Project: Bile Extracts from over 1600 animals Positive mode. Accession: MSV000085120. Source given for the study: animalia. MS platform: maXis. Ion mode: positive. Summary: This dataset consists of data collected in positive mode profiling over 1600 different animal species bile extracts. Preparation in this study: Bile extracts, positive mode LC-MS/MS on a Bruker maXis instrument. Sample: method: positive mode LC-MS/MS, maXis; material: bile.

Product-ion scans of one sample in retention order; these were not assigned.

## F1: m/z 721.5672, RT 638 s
TOP [over 60%]: 721.5770, 353.2297, 184.0741
HIGH [25 to 60%]: 354.2396
MID [5 to 25%]: 542.4859, 355.2211, 354.1857, 184.0350, 355.2483, 351.2128, 147.0766, 719.5065
LOW [up to 5%]: 370.3488

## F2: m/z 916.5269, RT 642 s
TOP [over 60%]: 780.5509, 721.4792
HIGH [25 to 60%]: 597.4814, 781.5521, 146.9828, 598.4912
MID [5 to 25%]: 722.4724, 184.0769, 575.4993, 782.5735, 599.4976, 478.3216, 206.0573, 164.9835, 146.9270, 146.9462, 780.3726, 576.5443

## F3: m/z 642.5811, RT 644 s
TOP [over 60%]: 642.5740
HIGH [25 to 60%]: 262.2559, 264.2627
MID [5 to 25%]: 640.5655, 250.2398, 311.2784, 282.2889, 639.6297, 640.6784, 280.2672, 640.6062, 209.1947

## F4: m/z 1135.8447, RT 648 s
TOP [over 60%]: 780.5481, 184.0753
HIGH [25 to 60%]: 781.5620, 758.5734
MID [5 to 25%]: 754.5406, 759.5839, 732.5825, 755.5170, 780.4104, 728.5329, 782.5703, 728.4649, 752.5035, 721.4774, 721.3704, 722.4683, 733.5878, 669.4631

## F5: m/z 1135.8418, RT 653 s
TOP [over 60%]: 780.5494, 184.0714
HIGH [25 to 60%]: 781.5433, 758.5781, 780.4749, 754.5347
MID [5 to 25%]: 782.5737, 721.4775, 755.5281, 781.4733, 695.4792, 732.5383, 759.5735, 728.5088, 783.5797, 733.5612, 726.5386, 758.4911

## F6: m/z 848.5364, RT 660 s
TOP [over 60%]: 780.5469, 146.9806
HIGH [25 to 60%]: 597.4792, 781.5522, 721.4714, 722.4797, 598.4833
MID [5 to 25%]: 575.4965, 782.5572, 576.5085, 723.4882, 780.4113, 599.4707, 164.9934
LOW [up to 5%]: 783.5490, 184.0721, 724.4869, 781.4254

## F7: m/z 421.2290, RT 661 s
TOP [over 60%]: 421.2299, 321.1397, 146.9798, 221.0508
HIGH [25 to 60%]: 203.0437
MID [5 to 25%]: 322.1414, 164.9952, 141.0902, 120.9622, 221.0179, 222.0559
LOW [up to 5%]: 146.9432, 322.1018, 323.1160, 184.0699, 323.1515, 247.0746, 223.0148

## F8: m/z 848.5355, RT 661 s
TOP [over 60%]: 780.5447, 146.9798, 721.4731
HIGH [25 to 60%]: 597.4833, 781.5507
MID [5 to 25%]: 598.4860, 722.4763, 575.5040, 782.5584, 599.4868, 576.5048, 723.4750
LOW [up to 5%]: 721.3081, 783.5547, 184.0699, 722.3782, 164.9917, 465.2393

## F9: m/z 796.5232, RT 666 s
TOP [over 60%]: 184.0731, 146.9784
MID [5 to 25%]: 597.4919, 721.4746, 780.5336, 737.4534, 623.5027, 575.4941, 781.5356, 146.9567, 613.5046, 598.4699, 745.4844, 625.5052, 611.4690, 621.4846, 164.9849, 647.4893

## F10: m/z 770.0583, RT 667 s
TOP [over 60%]: 184.0727
MID [5 to 25%]: 758.5728, 146.9807, 721.4765, 185.0764, 597.4737, 759.5737
LOW [up to 5%]: 598.4805

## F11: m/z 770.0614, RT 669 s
TOP [over 60%]: 184.0714
MID [5 to 25%]: 758.5705, 146.9794, 721.4738, 185.0707
LOW [up to 5%]: 597.4706, 759.5660

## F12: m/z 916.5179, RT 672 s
TOP [over 60%]: 780.5488, 597.4811
HIGH [25 to 60%]: 721.4725, 146.9819, 781.5529
MID [5 to 25%]: 722.4802, 782.5558, 598.4802, 597.4037, 164.9934, 576.4626, 575.4873, 598.4234, 781.4162, 575.4429, 576.5086, 184.0794, 599.4949

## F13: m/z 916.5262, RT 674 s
TOP [over 60%]: 780.5435, 146.9781, 721.4678
HIGH [25 to 60%]: 597.4759, 781.5406
MID [5 to 25%]: 722.4846, 598.4945, 575.4996, 782.5386, 781.4719, 780.3704, 599.5000, 597.3831, 575.4098, 576.5189, 576.4758, 465.2337, 184.0760

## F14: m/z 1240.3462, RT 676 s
TOP [over 60%]: 780.5472
HIGH [25 to 60%]: 781.5519, 804.5593
MID [5 to 25%]: 806.5580, 782.5709, 780.4459, 848.5004, 848.5331, 805.5609, 721.4582, 849.5302, 809.6069, 781.4337, 874.5582, 805.5153, 916.5143, 807.5483, 810.5813

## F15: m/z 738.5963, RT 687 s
TOP [over 60%]: 670.6140
HIGH [25 to 60%]: 184.0743, 367.2296, 671.6124, 735.5957
MID [5 to 25%]: 736.5714, 368.2372, 735.5427, 672.5980, 671.5045, 146.9780, 735.4890, 370.2419, 366.2279, 185.0771, 667.7844, 734.5707, 205.1742

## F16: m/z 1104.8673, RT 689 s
TOP [over 60%]: 780.5482, 781.5525
HIGH [25 to 60%]: 782.5626
MID [5 to 25%]: 721.4581, 722.5059
LOW [up to 5%]: 781.4047, 722.4718, 780.3511, 598.4980, 597.4658, 146.9823

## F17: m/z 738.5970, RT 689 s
TOP [over 60%]: 670.6099, 735.5909, 367.2437
HIGH [25 to 60%]: 736.5890, 671.6217, 368.2484
MID [5 to 25%]: 184.0708, 672.6076, 671.5338, 146.9838, 736.5130, 185.0785, 672.4735, 735.2931, 734.5789, 672.5648, 369.3482, 365.2108

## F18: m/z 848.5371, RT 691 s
TOP [over 60%]: 780.5477, 146.9817
HIGH [25 to 60%]: 597.4847, 721.4737, 781.5536, 575.5012, 598.4887
MID [5 to 25%]: 722.4786, 782.5586, 576.4999, 723.4796, 184.0729, 599.4878
LOW [up to 5%]: 465.2358, 164.9885, 783.5601

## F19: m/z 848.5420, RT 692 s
TOP [over 60%]: 780.5556, 146.9817
HIGH [25 to 60%]: 597.4869, 721.4769, 781.5552
MID [5 to 25%]: 722.4823, 575.5070, 598.4888, 782.5724, 576.5170, 184.0734, 723.4832, 599.4927, 597.3878
LOW [up to 5%]: 465.2343, 783.5830, 164.9926

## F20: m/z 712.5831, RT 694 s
TOP [over 60%]: 644.6022
HIGH [25 to 60%]: 645.6080
MID [5 to 25%]: 644.4916, 646.5441, 709.7238, 646.5829, 315.1681, 644.4140
LOW [up to 5%]: 645.3804

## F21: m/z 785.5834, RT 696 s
TOP [over 60%]: 184.0719
HIGH [25 to 60%]: 146.9808
MID [5 to 25%]: 598.4841, 599.4855, 782.5572, 722.4790, 723.4797, 781.5475, 576.5017, 185.0741, 577.5071
LOW [up to 5%]: 783.5623, 597.4789, 600.4931, 724.4818

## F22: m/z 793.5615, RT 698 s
TOP [over 60%]: 184.0743
HIGH [25 to 60%]: 146.9823, 780.5648, 721.4720
MID [5 to 25%]: 781.5616, 597.4827, 745.4834, 598.4962, 621.4824, 781.5175, 185.0784, 782.5618, 747.5050, 609.4995, 722.4770, 737.4584, 599.5103, 747.4490

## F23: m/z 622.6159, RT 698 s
TOP [over 60%]: 264.2698
MID [5 to 25%]: 265.2714, 252.2688, 282.2800, 236.2363
LOW [up to 5%]: 540.0065, 250.2562, 283.2810, 604.5966, 340.3239, 254.2267, 393.9732, 340.3594

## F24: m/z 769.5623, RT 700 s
TOP [over 60%]: 184.0734
MID [5 to 25%]: 758.5735, 146.9803, 721.4793, 185.0773, 597.4944, 759.5552
LOW [up to 5%]: 598.4771, 767.5416

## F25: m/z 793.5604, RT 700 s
TOP [over 60%]: 184.0751, 146.9808
HIGH [25 to 60%]: 780.5564, 781.5513
MID [5 to 25%]: 721.4806, 597.4882, 185.0775, 782.5613, 575.4975, 722.5038, 733.4829, 623.5113, 621.4780, 747.5092, 737.4589, 598.4884, 780.4324, 597.4439

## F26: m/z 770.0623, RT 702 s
TOP [over 60%]: 184.0728
MID [5 to 25%]: 146.9814, 758.5659, 721.4818, 759.5741, 597.4724, 185.0786
LOW [up to 5%]: 722.4743

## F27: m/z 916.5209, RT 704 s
TOP [over 60%]: 780.5458, 146.9818
HIGH [25 to 60%]: 597.4788, 781.5598, 721.4806, 575.4989
MID [5 to 25%]: 722.4799, 782.5518, 598.4907, 576.5092, 780.4058, 184.0761, 599.4854, 723.4905, 465.2430, 721.3007, 164.9922
LOW [up to 5%]: 780.2896

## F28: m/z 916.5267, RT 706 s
TOP [over 60%]: 780.5437
HIGH [25 to 60%]: 146.9813, 781.5586, 597.4858, 721.4734, 722.4799
MID [5 to 25%]: 781.4608, 598.4916, 782.5236, 722.4407, 782.5747, 575.4919, 721.3856, 721.3471
LOW [up to 5%]: 576.5052, 597.3820, 599.5143, 721.2373

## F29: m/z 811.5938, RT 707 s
TOP [over 60%]: 146.9805, 184.0723
MID [5 to 25%]: 625.5134, 808.5773, 627.5273, 624.4914, 749.5074, 751.5032, 185.0753, 750.5009, 603.5227, 809.5869, 807.5697, 605.5438, 626.5156, 748.4907, 752.5390, 628.5349

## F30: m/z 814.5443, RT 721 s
TOP [over 60%]: 184.0724, 780.5455
HIGH [25 to 60%]: 146.9793, 781.5518, 811.5941
MID [5 to 25%]: 810.5879, 810.5366, 721.4728, 597.4919, 751.5217, 811.5336, 627.5285, 752.5252, 812.5469, 753.5301, 782.5557, 812.6007, 780.4238
